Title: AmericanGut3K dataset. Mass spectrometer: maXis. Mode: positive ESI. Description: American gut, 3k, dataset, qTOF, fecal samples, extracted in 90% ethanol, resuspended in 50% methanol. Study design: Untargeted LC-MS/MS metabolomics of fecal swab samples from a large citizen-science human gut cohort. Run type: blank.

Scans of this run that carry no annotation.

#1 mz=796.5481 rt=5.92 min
100.9494, 4
160.1320, 4
269.0354, 4
365.2290, 4
605.3224, 4
737.0154, 3
749.9407, 4
792.6049, 4
793.5942, 4
796.5507, 100

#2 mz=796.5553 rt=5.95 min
126.0844, 65
175.1333, 62
353.1664, 68
383.9803, 100
455.0845, 56
545.9115, 76
560.2845, 68
563.0938, 76
721.0155, 59
730.5158, 56

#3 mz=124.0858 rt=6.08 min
123.0536, 5
123.0918, 22
124.0401, 33
124.0857, 100

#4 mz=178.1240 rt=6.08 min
76.9305, 6
119.0517, 13
136.0848, 5
163.0707, 6
178.1208, 100

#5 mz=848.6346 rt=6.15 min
117.0901, 57
140.9589, 28
215.1597, 36
234.1723, 29
291.2201, 30
304.9776, 36
437.0592, 30
568.2623, 34
832.5981, 39
848.6423, 100

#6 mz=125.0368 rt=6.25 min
84.0649, 100
107.0571, 100

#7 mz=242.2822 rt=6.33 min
83.0829, 7
125.9705, 14
198.1169, 8
217.9619, 8
242.2849, 100

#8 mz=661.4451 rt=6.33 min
156.9690, 9
219.0942, 9
227.1910, 9
259.9678, 14
281.1123, 12
331.7867, 11
383.1599, 10
447.3011, 11
619.3977, 12
661.4528, 100

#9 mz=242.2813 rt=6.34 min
102.9479, 6
183.0476, 8
203.1268, 7
227.1435, 5
242.2836, 100

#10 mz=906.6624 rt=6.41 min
125.0618, 22
192.0229, 16
233.1714, 16
286.0436, 24
313.2705, 20
339.2872, 16
349.2637, 21
351.8165, 16
523.9764, 15
906.6674, 100

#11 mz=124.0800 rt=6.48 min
99.9454, 100

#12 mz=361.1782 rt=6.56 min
119.0564, 6
165.1260, 7
171.0782, 6
241.1828, 8
291.9435, 6
303.1168, 7
339.2194, 6
341.2298, 6
359.1738, 7
361.1743, 100

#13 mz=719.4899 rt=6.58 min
116.9650, 8
210.9557, 10
350.2593, 9
369.2708, 9
396.9854, 9
577.5062, 9
578.5547, 13
628.9913, 9
717.5492, 14
719.4909, 100

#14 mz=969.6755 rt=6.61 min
184.0257, 9
410.2478, 8
428.2212, 9
512.8880, 10
631.8959, 8
636.1743, 10
737.5018, 8
755.2327, 9
883.7701, 11
969.6779, 100

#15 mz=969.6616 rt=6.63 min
354.2468, 5
358.7453, 5
519.4222, 6
560.2592, 5
591.1303, 4
904.0670, 4
948.7137, 4
965.7460, 5
966.7440, 4
969.6646, 100

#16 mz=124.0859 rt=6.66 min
83.0586, 2
84.0475, 4
107.0582, 4
114.0231, 3
117.9587, 2
124.0868, 100

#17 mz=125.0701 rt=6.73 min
84.9586, 20
125.0740, 100

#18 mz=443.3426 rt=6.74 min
80.9505, 91
233.0011, 71
309.2245, 86
357.2156, 97
397.2541, 60
397.9117, 74
401.1185, 69
406.2796, 100
425.3098, 71
441.3077, 86

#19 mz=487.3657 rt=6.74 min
153.0853, 7
177.0930, 9
188.0832, 9
227.1274, 6
316.9603, 7
329.8603, 7
455.2243, 8
485.3398, 14
485.3944, 9
487.3621, 100

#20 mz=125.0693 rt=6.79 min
102.9461, 91
107.0632, 100

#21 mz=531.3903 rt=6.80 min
174.9489, 3
175.0860, 3
187.1501, 3
216.9295, 3
256.1458, 3
289.1822, 3
378.0393, 3
437.3247, 3
517.4463, 4
531.3868, 100

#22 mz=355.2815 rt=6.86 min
75.0257, 12
77.0038, 5
95.0161, 12
117.0725, 3
131.0866, 3
252.8118, 4
313.2905, 8
331.3051, 20
349.3214, 4
355.2799, 100

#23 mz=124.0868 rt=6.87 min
83.0577, 4
124.0862, 100

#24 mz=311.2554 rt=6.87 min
207.2070, 6
211.0551, 5
268.1232, 10
268.1892, 8
283.1730, 5
309.0914, 6
309.1331, 12
311.2534, 100

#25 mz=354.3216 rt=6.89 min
77.0054, 56
113.0811, 18
117.0602, 19
119.8673, 21
265.2726, 15
295.2778, 23
313.2950, 50
331.3020, 79
332.3048, 37
354.3217, 100

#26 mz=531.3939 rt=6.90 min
134.1042, 79
161.1308, 75
164.9254, 100
171.0298, 61
183.1651, 100
311.2065, 79
414.4802, 82
467.4205, 75
496.3232, 75
524.9785, 64

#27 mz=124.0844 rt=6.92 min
123.0893, 13
124.0412, 14
124.0868, 100
124.5288, 4

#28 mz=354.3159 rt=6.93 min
76.9341, 14
101.0611, 14
121.0685, 26
126.8598, 13
131.0863, 22
313.2941, 58
319.2085, 16
331.1967, 19
331.3020, 100
332.3018, 17

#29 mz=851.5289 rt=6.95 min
87.0450, 20
226.1147, 7
229.1205, 7
239.0164, 9
348.9994, 7
600.8885, 8
747.5154, 10
811.0699, 7
847.5922, 13
851.5374, 100

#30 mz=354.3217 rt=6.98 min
85.1038, 57
117.0721, 35
131.0887, 37
157.0141, 32
267.2529, 27
275.1656, 35
313.2903, 57
331.3028, 100
332.3210, 46
349.3156, 33

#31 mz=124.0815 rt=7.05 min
83.0589, 9
124.0853, 100

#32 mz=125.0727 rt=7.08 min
84.0551, 82
107.0559, 100

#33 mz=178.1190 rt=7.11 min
91.0509, 11
119.0429, 11
162.0648, 7
178.1230, 100

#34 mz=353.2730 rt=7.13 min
95.0169, 24
107.0526, 14
117.0709, 25
128.1098, 12
147.0765, 16
228.1987, 10
313.2881, 15
331.3027, 100
332.3151, 11
351.1882, 12

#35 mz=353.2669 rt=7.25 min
89.0412, 10
95.0167, 18
107.0512, 13
121.0689, 12
313.3040, 12
316.2773, 12
331.3003, 67
332.3041, 22
351.2602, 13
353.2684, 100

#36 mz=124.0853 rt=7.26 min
80.0514, 3
84.0434, 4
124.0865, 100

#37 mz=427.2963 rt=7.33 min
80.9493, 76
159.0453, 63
166.1245, 55
243.2069, 58
246.0028, 68
308.8142, 53
354.3452, 66
367.1978, 68
409.2769, 74
425.2873, 100

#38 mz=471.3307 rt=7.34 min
198.8613, 9
220.9566, 9
235.9710, 11
290.0357, 8
300.9665, 9
353.2671, 10
433.0141, 8
454.7561, 10
457.5495, 8
471.3321, 100

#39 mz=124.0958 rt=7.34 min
113.9598, 100

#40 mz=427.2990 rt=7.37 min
80.9489, 6
221.1820, 9
229.1234, 6
231.1220, 6
301.1398, 9
386.9839, 10
407.1113, 5
425.2102, 5
425.2700, 7
427.3047, 100

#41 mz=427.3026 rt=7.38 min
117.0898, 6
167.1060, 8
171.1393, 6
242.2721, 6
298.9815, 8
301.1381, 6
315.0724, 5
371.0784, 6
411.0152, 8
427.2983, 100

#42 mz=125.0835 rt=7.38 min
83.0611, 16
107.0617, 24
125.0810, 100

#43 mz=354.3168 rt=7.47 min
77.0063, 10
95.0159, 10
131.0872, 19
234.1923, 10
313.2915, 38
314.2945, 17
331.3056, 100
332.3054, 48
349.3069, 15
354.3131, 46

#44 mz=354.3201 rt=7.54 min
75.0264, 21
95.0144, 16
111.1168, 17
117.0746, 30
121.0741, 24
149.0994, 20
331.3028, 100
332.3013, 29
349.3163, 30
354.3219, 36

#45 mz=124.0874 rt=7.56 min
83.0657, 3
107.0582, 2
124.0872, 100

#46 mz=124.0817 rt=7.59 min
83.0602, 100
107.0577, 60

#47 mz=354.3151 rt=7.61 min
77.0056, 19
99.0616, 11
131.0895, 14
135.0869, 14
149.0991, 13
163.1154, 17
313.2930, 33
331.3032, 100
332.3050, 18
354.3189, 47

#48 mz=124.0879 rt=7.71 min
83.0625, 3
109.0628, 3
114.9216, 3
124.0865, 100

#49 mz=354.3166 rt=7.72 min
77.0043, 38
95.0145, 19
99.0621, 26
113.0782, 33
117.0721, 41
131.0869, 15
313.2972, 50
331.3010, 100
349.3157, 20
354.3202, 97

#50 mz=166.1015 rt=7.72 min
124.0855, 100
125.0833, 19
150.0643, 10

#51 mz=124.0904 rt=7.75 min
84.0435, 2
124.0866, 100

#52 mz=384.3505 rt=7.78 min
83.0868, 10
97.0995, 8
100.0745, 9
162.1287, 11
165.0225, 10
199.1882, 8
212.0043, 9
257.1548, 12
338.3442, 100
339.3444, 18

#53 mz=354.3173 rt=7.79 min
75.0247, 30
77.0035, 16
117.0719, 26
147.0875, 23
303.2720, 15
313.2932, 29
331.3073, 83
332.3046, 31
349.3133, 22
354.3199, 100

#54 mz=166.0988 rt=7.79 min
110.0575, 6
124.0868, 67
125.0714, 6
148.0356, 6
166.0965, 100

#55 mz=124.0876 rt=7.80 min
83.0621, 4
84.0546, 2
97.0711, 3
124.0858, 100

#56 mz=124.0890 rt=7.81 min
83.0586, 2
124.0867, 100

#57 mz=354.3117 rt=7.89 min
99.0588, 12
107.0514, 14
113.0844, 12
117.0737, 14
141.1058, 12
147.0843, 12
222.2233, 12
313.2996, 21
327.1794, 11
331.2995, 100

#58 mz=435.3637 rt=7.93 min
98.9833, 100
198.9878, 12
225.0454, 6
284.0884, 8
285.3050, 6
319.2083, 6
363.2934, 8
383.1775, 6
395.2597, 7
433.2942, 8

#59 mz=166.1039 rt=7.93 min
124.0862, 100
125.0707, 25
126.0884, 7
148.0841, 9
150.0692, 22

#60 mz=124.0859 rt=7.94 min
83.0599, 2
124.0858, 100
